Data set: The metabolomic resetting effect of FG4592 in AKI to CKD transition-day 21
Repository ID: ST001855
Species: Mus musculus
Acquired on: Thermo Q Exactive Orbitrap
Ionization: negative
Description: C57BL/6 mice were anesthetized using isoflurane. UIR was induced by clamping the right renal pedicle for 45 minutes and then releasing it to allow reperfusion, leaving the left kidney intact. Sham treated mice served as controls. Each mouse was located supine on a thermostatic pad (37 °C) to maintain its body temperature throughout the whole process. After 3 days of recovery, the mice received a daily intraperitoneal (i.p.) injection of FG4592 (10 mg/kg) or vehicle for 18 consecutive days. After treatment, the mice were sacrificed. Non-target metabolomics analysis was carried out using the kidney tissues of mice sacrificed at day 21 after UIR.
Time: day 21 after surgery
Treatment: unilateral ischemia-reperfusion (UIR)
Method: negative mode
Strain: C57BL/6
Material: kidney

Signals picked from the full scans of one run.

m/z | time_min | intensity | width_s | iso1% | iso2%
456.284 | 7.53 | 4.9e4 | 5 | - | -
270.911 | 7.53 | 3.2e4 | 3 | - | -
112.984 | 7.57 | 5.1e5 | 3 | - | -
149.993 | 7.57 | 5.1e5 | 12 | - | -
421.137 | 7.58 | 6.0e5 | 4 | 21 | -
158.977 | 7.58 | 4.7e5 | 6 | - | -
411.108 | 7.58 | 3.5e5 | 4 | 17 | 30
375.131 | 7.58 | 2.5e5 | 4 | 23 | -
255.089 | 7.58 | 2.1e5 | 4 | 17 | -
438.127 | 7.58 | 2.0e5 | 4 | 19 | -
197.048 | 7.60 | 1.5e5 | 5 | - | -
149.993 | 7.62 | 5.3e5 | 5 | - | -
134.046 | 7.62 | 4.9e5 | 10 | - | -
152.045 | 7.62 | 2.8e4 | 18 | - | -
172.039 | 7.65 | 2.0e5 | 3 | - | -
159.101 | 7.65 | 8.7e4 | 24 | - | -
215.876 | 7.65 | 3.8e4 | 103 | - | -
203.001 | 7.66 | 3.7e4 | 5 | - | -
216.124 | 7.66 | 1.9e5 | 4 | 14 | -
293.016 | 7.67 | 5.2e4 | 4 | - | -
151.025 | 7.68 | 2.5e5 | 31 | - | -
144.065 | 7.68 | 2.2e5 | 168 | - | -
330.150 | 7.68 | 4.9e4 | 4 | - | -
112.984 | 7.69 | 5.8e5 | 4 | 4 | -
288.182 | 7.69 | 2.6e4 | 10 | - | -
130.050 | 7.70 | 2.2e5 | 14 | - | -
431.193 | 7.70 | 3.9e4 | 3 | - | -
136.998 | 7.71 | 1.5e5 | 68 | - | -
235.953 | 7.71 | 8.7e4 | 79 | - | -
198.113 | 7.71 | 2.8e4 | 16 | - | -
125.034 | 7.73 | 2.3e5 | 46 | - | -
401.241 | 7.73 | 1.5e5 | 3 | 21 | -
374.222 | 7.73 | 1.4e5 | 3 | 15 | 32
384.251 | 7.73 | 3.2e4 | 3 | - | -
422.207 | 7.73 | 2.7e4 | 2 | - | -
112.984 | 7.74 | 5.9e5 | 15 | - | -
143.914 | 7.74 | 4.2e5 | 16 | - | -
213.879 | 7.74 | 8.8e4 | 102 | - | -
183.004 | 7.74 | 6.5e4 | 6 | - | -
168.835 | 7.74 | 4.7e4 | 30 | - | -
122.023 | 7.75 | 4.9e5 | 4 | - | -
158.977 | 7.75 | 4.5e5 | 30 | - | -
208.917 | 7.75 | 6.7e4 | 4 | - | -
214.144 | 7.75 | 5.6e4 | 11 | - | -
116.070 | 7.75 | 5.3e5 | 11 | - | -
186.113 | 7.75 | 1.9e5 | 5 | 10 | -
254.140 | 7.75 | 1.2e5 | 4 | 18 | -
210.915 | 7.75 | 8.1e4 | 3 | - | -
117.018 | 7.76 | 2.8e5 | 10 | - | -
152.045 | 7.77 | 2.5e4 | 4 | - | -
385.187 | 7.78 | 2.6e4 | 5 | - | -
134.046 | 7.79 | 5.2e5 | 5 | - | -
223.064 | 7.80 | 3.7e4 | 4 | - | -
286.912 | 7.80 | 3.3e4 | 70 | - | -
152.045 | 7.80 | 2.5e4 | 9 | - | -
585.222 | 7.81 | 2.8e4 | 3 | - | -
225.007 | 7.81 | 2.6e4 | 4 | - | -
149.993 | 7.82 | 6.1e5 | 9 | - | -
196.061 | 7.82 | 3.1e4 | 9 | - | -
417.120 | 7.83 | 1.3e5 | 6 | 30 | -
308.971 | 7.86 | 3.5e4 | 3 | - | -
344.948 | 7.88 | 5.7e5 | 4 | 9 | -
371.967 | 7.88 | 3.7e5 | 4 | - | -
373.964 | 7.88 | 3.4e5 | 4 | 9 | 32
358.970 | 7.88 | 2.5e5 | 4 | 11 | 10
350.939 | 7.88 | 8.2e4 | 4 | - | -
277.156 | 7.89 | 2.9e4 | 5 | - | -
116.070 | 7.89 | 5.5e5 | 3 | - | -
268.156 | 7.89 | 2.8e5 | 4 | 16 | -
355.110 | 7.89 | 2.6e5 | 3 | 11 | 35
187.006 | 7.89 | 7.2e4 | 5 | - | -
168.988 | 7.89 | 6.4e4 | 6 | - | -
319.134 | 7.89 | 6.3e4 | 3 | - | -
409.093 | 7.89 | 5.1e4 | 3 | - | -
277.123 | 7.89 | 4.6e4 | 4 | - | -
436.112 | 7.89 | 3.9e4 | 4 | - | -
212.979 | 7.89 | 3.5e4 | 7 | - | -
403.095 | 7.89 | 3.0e4 | 2 | - | -
373.116 | 7.89 | 2.7e4 | 4 | - | -
143.914 | 7.91 | 3.7e5 | 18 | - | -
137.023 | 7.91 | 3.0e5 | 91 | - | -
382.129 | 7.91 | 2.2e5 | 4 | 13 | -
241.073 | 7.91 | 2.5e4 | 3 | - | -
91.002 | 7.93 | 1.7e5 | 307 | - | -
245.139 | 7.93 | 2.9e4 | 10 | - | -
190.897 | 7.94 | 3.0e4 | 6 | - | -
134.046 | 7.95 | 5.2e5 | 3 | - | -
159.055 | 7.95 | 2.9e4 | 20 | - | -
638.426 | 7.95 | 3.5e4 | 9 | - | -
309.102 | 7.96 | 4.5e4 | 9 | - | -
213.025 | 7.96 | 1.1e5 | 55 | - | -
116.070 | 7.97 | 5.0e5 | 5 | - | -
182.009 | 7.97 | 6.9e4 | 7 | - | -
332.118 | 7.98 | 3.4e4 | 4 | - | -
207.011 | 7.99 | 5.2e4 | 5 | - | -
364.141 | 8.02 | 2.6e4 | 4 | - | -
226.874 | 8.03 | 3.7e5 | 5 | - | -
230.868 | 8.03 | 1.2e5 | 6 | - | -
242.988 | 8.03 | 2.8e4 | 6 | - | -
228.871 | 8.04 | 3.6e5 | 6 | - | -
229.144 | 8.04 | 4.1e4 | 29 | - | -
116.070 | 8.05 | 5.2e5 | 4 | - | -
150.041 | 8.05 | 2.7e4 | 5 | - | -
112.984 | 8.09 | 5.9e5 | 10 | - | -
158.081 | 8.09 | 3.8e5 | 36 | - | -
117.018 | 8.09 | 2.7e5 | 34 | - | -
160.039 | 8.09 | 1.5e5 | 4 | - | -
213.015 | 8.10 | 5.2e4 | 4 | - | -
360.240 | 8.10 | 3.4e4 | 3 | - | -
116.070 | 8.11 | 5.6e5 | 2 | - | -
134.046 | 8.11 | 5.2e5 | 8 | - | -
273.171 | 8.11 | 4.0e4 | 9 | - | -
560.276 | 8.11 | 2.6e4 | 3 | - | -
152.001 | 8.12 | 4.0e4 | 36 | - | -
152.045 | 8.13 | 2.5e4 | 12 | - | -
155.864 | 8.13 | 2.9e4 | 9 | - | -
361.151 | 8.13 | 2.5e4 | 6 | - | -
134.046 | 8.14 | 4.7e5 | 2 | - | -
176.034 | 8.14 | 3.1e4 | 38 | - | -
198.113 | 8.15 | 2.5e5 | 8 | 11 | -
144.065 | 8.15 | 2.1e5 | 23 | - | -
151.025 | 8.19 | 2.6e5 | 48 | - | -
194.082 | 8.19 | 2.6e4 | 65 | - | -
169.050 | 8.19 | 2.6e4 | 11 | - | -
134.046 | 8.19 | 5.2e5 | 6 | - | -
112.984 | 8.21 | 5.9e5 | 5 | - | -
164.926 | 8.21 | 2.8e4 | 30 | - | -
158.977 | 8.22 | 4.0e5 | 13 | - | -
143.914 | 8.22 | 3.4e5 | 89 | - | -
201.113 | 8.22 | 9.2e4 | 11 | - | -
116.070 | 8.22 | 5.8e5 | 13 | - | -
282.991 | 8.22 | 3.2e4 | 3 | - | -
280.994 | 8.22 | 3.1e4 | 3 | - | -
130.050 | 8.24 | 2.4e5 | 32 | - | -
162.981 | 8.24 | 3.1e4 | 15 | - | -
152.045 | 8.25 | 2.9e4 | 13 | - | -
178.086 | 8.25 | 2.6e4 | 25 | - | -
284.079 | 8.26 | 3.7e4 | 3 | - | -
313.120 | 8.26 | 3.2e4 | 7 | - | -
261.070 | 8.27 | 3.2e4 | 3 | - | -
514.325 | 8.28 | 1.8e5 | 4 | 26 | -
487.306 | 8.28 | 8.8e4 | 4 | 33 | 30
112.984 | 8.31 | 5.8e5 | 3 | - | -
134.046 | 8.31 | 5.2e5 | 5 | - | -
168.029 | 8.31 | 4.0e4 | 8 | - | -
150.041 | 8.31 | 2.6e4 | 12 | - | -
293.064 | 8.32 | 3.6e4 | 3 | - | -
281.140 | 8.32 | 3.4e4 | 11 | - | -
149.987 | 8.32 | 2.6e4 | 22 | - | -
169.086 | 8.33 | 5.3e4 | 6 | - | -
117.018 | 8.34 | 2.7e5 | 5 | - | -
112.984 | 8.35 | 5.9e5 | 2 | - | -
134.046 | 8.36 | 5.1e5 | 5 | - | -
116.070 | 8.36 | 5.6e5 | 3 | - | -
121.028 | 8.37 | 6.9e5 | 7 | - | -
229.053 | 8.37 | 5.8e4 | 5 | - | -
515.087 | 8.38 | 4.4e4 | 4 | - | -
247.155 | 8.38 | 9.7e4 | 8 | 13 | -
158.081 | 8.39 | 3.9e5 | 5 | - | -
125.034 | 8.40 | 2.3e5 | 40 | - | -
112.984 | 8.41 | 6.1e5 | 5 | - | -
122.023 | 8.41 | 5.0e5 | 110 | - | -
144.065 | 8.41 | 2.2e5 | 17 | - | -
263.129 | 8.41 | 1.4e5 | 4 | - | -
221.081 | 8.41 | 1.0e5 | 12 | 20 | -
247.134 | 8.41 | 2.5e4 | 5 | - | -
257.176 | 8.42 | 5.8e4 | 11 | - | -
320.151 | 8.43 | 5.2e4 | 4 | - | -
273.883 | 8.43 | 5.1e4 | 94 | - | -
409.151 | 8.44 | 3.1e4 | 2 | - | -
218.963 | 8.44 | 2.6e4 | 16 | - | -
153.066 | 8.44 | 2.6e4 | 79 | - | -
302.198 | 8.46 | 4.7e4 | 11 | - | -
134.046 | 8.47 | 5.2e5 | 8 | - | -
273.171 | 8.47 | 9.3e4 | 7 | - | -
393.066 | 8.49 | 7.8e4 | 4 | - | -
396.151 | 8.49 | 3.2e4 | 3 | - | -
335.024 | 8.49 | 2.7e4 | 4 | - | -
379.161 | 8.50 | 3.8e4 | 3 | - | -
172.039 | 8.50 | 3.0e4 | 20 | - | -
144.065 | 8.51 | 2.0e5 | 5 | - | -
336.149 | 8.51 | 2.9e4 | 3 | - | -
333.008 | 8.53 | 3.9e5 | 3 | 20 | 6
265.029 | 8.53 | 5.1e4 | 5 | - | -
433.115 | 8.53 | 3.8e4 | 4 | - | -
255.053 | 8.53 | 3.7e4 | 3 | - | -
116.070 | 8.54 | 5.5e5 | 6 | - | -
210.113 | 8.54 | 5.3e4 | 4 | - | -
303.145 | 8.54 | 4.0e4 | 4 | - | -
514.325 | 8.55 | 8.5e4 | 3 | 35 | -
487.306 | 8.55 | 6.7e4 | 3 | 32 | 33
284.079 | 8.55 | 5.4e4 | 3 | - | -
125.034 | 8.56 | 2.4e5 | 18 | - | -
187.108 | 8.56 | 2.6e4 | 10 | - | -
117.018 | 8.57 | 2.8e5 | 6 | - | -
167.931 | 8.57 | 2.9e4 | 21 | - | -
134.046 | 8.58 | 5.2e5 | 7 | - | -
313.931 | 8.58 | 3.6e4 | 73 | - | -
112.984 | 8.59 | 6.4e5 | 4 | 4 | -
116.070 | 8.59 | 5.7e5 | 2 | - | -
